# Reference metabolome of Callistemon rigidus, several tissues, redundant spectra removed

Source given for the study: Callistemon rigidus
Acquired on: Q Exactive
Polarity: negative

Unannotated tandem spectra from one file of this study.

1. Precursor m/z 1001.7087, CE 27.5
# m/e, Abund
471.3481, 100.0
529.3537, 60.6
472.3517, 11.5
530.3577, 7.9
469.3335, 2.2

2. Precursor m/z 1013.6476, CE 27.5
# m/e, Abund
487.3433, 100.0
1013.6498, 38.1
488.3465, 11.9

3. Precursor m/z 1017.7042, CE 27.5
# m/e, Abund
487.3436, 100.0
529.3542, 60.7
530.3588, 11.1
488.3469, 10.5
469.3331, 10.1
486.3301, 6.4
485.3240, 5.5
373.2752, 3.5
425.3442, 2.9
405.3102, 2.8
452.3229, 2.7
439.3236, 2.5
407.3335, 2.4
652.5585, 2.3
99.8695, 2.2
372.2262, 2.2
457.5142, 2.2
470.3362, 2.2
637.2021, 2.2
290.0093, 2.1
118.8775, 2.0

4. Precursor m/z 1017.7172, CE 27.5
# m/e, Abund
1017.7172, 100.0
497.3651, 5.3
776.6270, 0.5

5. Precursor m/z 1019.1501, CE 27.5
# m/e, Abund
491.0834, 100.0
312.9992, 62.2
328.0225, 49.6
297.9757, 36.1
492.0872, 11.8
269.9799, 11.5
285.0048, 9.6
314.0031, 7.1
329.0264, 4.3
476.0618, 4.0
298.9798, 3.8
125.0248, 2.7

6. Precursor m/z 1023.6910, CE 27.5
# m/e, Abund
1023.6918, 100.0
529.3544, 30.8
471.3490, 8.6
530.3592, 5.5
469.3353, 3.9
439.3236, 1.3
221.0672, 1.1
415.1230, 1.0
110.8790, 0.9
127.0039, 0.9
156.9867, 0.9
338.1840, 0.9
179.1226, 0.8
212.7691, 0.8

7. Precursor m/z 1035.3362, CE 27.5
# m/e, Abund
271.0461, 100.0
211.0249, 54.0
331.0672, 45.9
169.0144, 42.3
497.1305, 38.5
125.0246, 33.5
537.1987, 16.4
168.0066, 14.6
107.0140, 6.8
153.0193, 6.5
123.0090, 5.4
139.0041, 4.6
140.0116, 4.6
272.0490, 4.3
313.0566, 4.0
498.1350, 4.0
111.0089, 3.5
168.0424, 3.5
151.0040, 3.4
332.0705, 2.5
183.0306, 2.3
136.9882, 2.0

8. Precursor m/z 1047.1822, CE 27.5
# m/e, Abund
343.0460, 100.0
328.0226, 47.1
312.9993, 35.6
297.9756, 20.4
344.0492, 6.3
329.0273, 5.5
285.0049, 5.2
269.9806, 4.7
491.0803, 3.0
314.0044, 2.7

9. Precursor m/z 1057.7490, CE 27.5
# m/e, Abund
603.4061, 100.0
161.0246, 28.5
604.4100, 14.9
133.0297, 13.3
135.0455, 4.3
134.0376, 3.1
453.3390, 2.0

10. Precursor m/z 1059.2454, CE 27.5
# m/e, Abund
383.0080, 100.0
125.0246, 50.8
285.0406, 45.1
303.0511, 14.7
177.0195, 12.3
175.0400, 10.2
217.0508, 7.0
153.0196, 6.5
178.9989, 6.4
384.0108, 6.2
151.0038, 5.9
230.9969, 5.9
199.0403, 5.7
151.0401, 5.5
241.0506, 4.5
275.0562, 3.9
149.0249, 3.4
152.0117, 3.0
123.0453, 2.8
259.0616, 2.8
286.0441, 2.6
189.0559, 2.0

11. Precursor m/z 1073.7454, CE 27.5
# m/e, Abund
617.3848, 100.0
161.0246, 16.3
618.3885, 14.5
133.0297, 10.4
135.0453, 2.8

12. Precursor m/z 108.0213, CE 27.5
# m/e, Abund
108.0218, 100.0
81.0347, 6.7
66.0350, 5.8
80.0503, 3.9
91.0195, 3.6
98.9069, 3.5
94.9182, 3.4

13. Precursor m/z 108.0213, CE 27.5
# m/e, Abund
108.0218, 100.0
81.0347, 5.7
66.0348, 5.1

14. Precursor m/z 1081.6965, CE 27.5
# m/e, Abund
529.3538, 100.0
1081.6970, 100.0
469.3327, 11.3
530.3569, 10.8
439.3219, 4.6

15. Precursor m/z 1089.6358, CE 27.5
# m/e, Abund
453.3375, 100.0
454.3412, 10.7
1089.6356, 2.3

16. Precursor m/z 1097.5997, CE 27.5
# m/e, Abund
457.3327, 100.0
327.1240, 33.6
311.1288, 16.7
458.3364, 12.1
312.1005, 4.9
270.0900, 4.0
413.3448, 3.0
296.1053, 2.4
134.0378, 2.0
328.1269, 2.0

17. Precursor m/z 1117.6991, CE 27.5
# m/e, Abund
649.3748, 100.0
571.3795, 54.7
161.0245, 49.5
421.3115, 29.2
133.0297, 27.0
369.2074, 24.4
467.3164, 20.3
615.3707, 16.6
650.3784, 16.2
137.0246, 11.8
135.0456, 11.3
587.3740, 10.8
134.0374, 8.8
353.1760, 8.8
355.1927, 8.5
572.3818, 7.8
178.0269, 6.3
179.0351, 6.3
631.3643, 5.8
139.0402, 3.8
422.3144, 3.4
468.3176, 3.3
121.0296, 2.8
407.2964, 2.7
616.3702, 2.4
315.1599, 2.3
370.2115, 2.3
423.3274, 2.3
402.2069, 2.2
149.0247, 2.0
588.3762, 2.0

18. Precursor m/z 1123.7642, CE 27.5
# m/e, Abund
455.3533, 100.0
456.3566, 10.8

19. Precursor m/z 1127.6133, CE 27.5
# m/e, Abund
449.1092, 100.0
108.0218, 98.9
152.0116, 52.7
153.0196, 15.4
109.0300, 14.4
137.0246, 9.9
450.1124, 9.5
93.0347, 4.8
151.0401, 2.4

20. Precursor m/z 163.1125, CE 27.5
# m/e, Abund
163.1129, 100.0
119.0504, 4.6
116.9206, 2.8

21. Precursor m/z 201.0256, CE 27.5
# m/e, Abund
59.0138, 100.0
201.0257, 9.7
157.0358, 6.0
159.0151, 2.0

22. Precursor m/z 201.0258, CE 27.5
# m/e, Abund
59.0138, 100.0
201.0256, 9.8
157.0358, 6.0

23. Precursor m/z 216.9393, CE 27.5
# m/e, Abund
88.9881, 100.0
126.9441, 59.4
60.9931, 15.6
78.9591, 10.0
96.9697, 8.3
96.9603, 6.3
72.9930, 4.6
88.0405, 3.6
59.0137, 3.3
198.9057, 3.3
93.0348, 3.1
127.0403, 3.0
83.0504, 2.8
71.0138, 2.7
137.0248, 2.4
97.0296, 2.2
144.9453, 2.2
146.0824, 2.1
199.0615, 2.0

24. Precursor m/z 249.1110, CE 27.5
# m/e, Abund
249.1107, 100.0
69.0444, 92.7
223.1317, 51.8
237.1107, 41.2
181.1231, 23.7
205.1228, 19.7
219.1010, 19.1
235.0958, 18.1
233.0802, 15.9
160.9887, 12.4
60.0196, 11.9
177.0179, 10.8
213.8359, 10.2
144.0237, 9.7
160.8907, 9.7
81.8688, 9.2
163.9985, 9.2

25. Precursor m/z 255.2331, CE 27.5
# m/e, Abund
255.2330, 100.0
69.3980, 1.6

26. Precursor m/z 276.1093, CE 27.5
# m/e, Abund
144.8380, 100.0
152.9164, 96.3
239.2291, 91.1
223.1180, 89.6

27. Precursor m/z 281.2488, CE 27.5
# m/e, Abund
281.2487, 100.0
69.2031, 2.4

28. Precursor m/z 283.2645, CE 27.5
# m/e, Abund
283.2645, 100.0
69.6472, 1.7

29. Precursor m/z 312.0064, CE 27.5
# m/e, Abund
169.9946, 100.0
141.9997, 65.4
184.0101, 25.8
170.9785, 17.9
126.0047, 6.1
170.9938, 6.0
117.0044, 5.6
59.0137, 5.5
143.0011, 3.7
171.0152, 3.3
61.9883, 2.5
259.0159, 2.4
99.9891, 2.0

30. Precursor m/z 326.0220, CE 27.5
# m/e, Abund
184.0102, 100.0
185.0114, 6.7
140.0202, 3.6

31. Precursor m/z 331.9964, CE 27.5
# m/e, Abund
61.9883, 100.0
189.9851, 37.1
59.0138, 34.9
189.0070, 20.1
188.0109, 16.8
161.0121, 11.2
201.0257, 11.0
160.0163, 9.0
204.0001, 8.1
159.0152, 7.6
190.0035, 6.9
187.0098, 4.2
161.9892, 3.8
162.0170, 2.6
202.0284, 2.4
190.0136, 2.1
203.0242, 2.1

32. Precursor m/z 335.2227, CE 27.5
# m/e, Abund
335.2229, 100.0

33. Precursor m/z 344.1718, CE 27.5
# m/e, Abund
221.0820, 100.0
277.1444, 67.5
151.0404, 34.9
111.0455, 32.2
207.0661, 28.5

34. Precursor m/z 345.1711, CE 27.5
# m/e, Abund
148.0532, 100.0
345.1689, 80.3
327.1597, 62.5
163.0767, 42.2
175.0766, 35.6
312.1364, 22.5
297.1128, 19.7
121.0296, 18.2
137.0246, 16.2
149.0610, 15.0
122.0376, 13.4
109.0296, 13.3
327.1224, 12.7
108.0218, 8.6
169.0508, 8.4
330.1463, 8.2
123.0458, 8.0
188.0847, 7.5
151.0401, 7.4
164.0482, 6.6
328.1620, 6.3
134.0378, 6.1
136.0169, 6.1
111.0817, 4.4
155.1071, 4.1
171.1017, 4.1
136.0525, 3.7
176.0822, 3.7
190.0627, 3.7
189.0911, 3.6
146.0367, 3.5
178.0625, 3.5
127.0397, 3.4
135.0446, 3.3
282.0885, 3.2
160.0526, 3.1

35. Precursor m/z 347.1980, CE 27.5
# m/e, Abund
85.0045, 100.0
138.0933, 47.3

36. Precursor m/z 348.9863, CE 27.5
# m/e, Abund
61.9883, 100.0
206.9746, 52.7
205.9976, 4.0
205.0016, 2.8
207.9760, 2.7

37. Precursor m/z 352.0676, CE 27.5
# m/e, Abund
61.9883, 100.0
233.0457, 76.5
205.0506, 57.6
191.0353, 4.7

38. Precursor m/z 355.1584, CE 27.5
# m/e, Abund
116.9287, 100.0
355.1582, 59.6
99.9259, 55.9
115.9209, 33.1
117.9290, 4.7
100.9259, 2.4
343.1573, 2.3

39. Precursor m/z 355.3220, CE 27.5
# m/e, Abund
355.3218, 100.0
337.1089, 3.8
285.0766, 3.0
256.0749, 2.9
297.0404, 2.4
312.1002, 2.0
270.0523, 1.9
241.0503, 1.8
340.0946, 1.6
242.0578, 1.4
311.0925, 1.3
284.0686, 1.2
322.0812, 1.1
298.0470, 1.0
339.0866, 1.0
293.0839, 0.9
311.0580, 0.9
353.3073, 0.9
228.8333, 0.8
317.3286, 0.8
59.0849, 0.7
269.0432, 0.7

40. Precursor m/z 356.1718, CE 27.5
# m/e, Abund
61.9882, 100.0
121.0295, 64.6
97.0660, 55.6
59.0140, 45.3
125.0971, 41.0
57.9808, 40.8
96.9600, 39.9
60.9280, 37.1
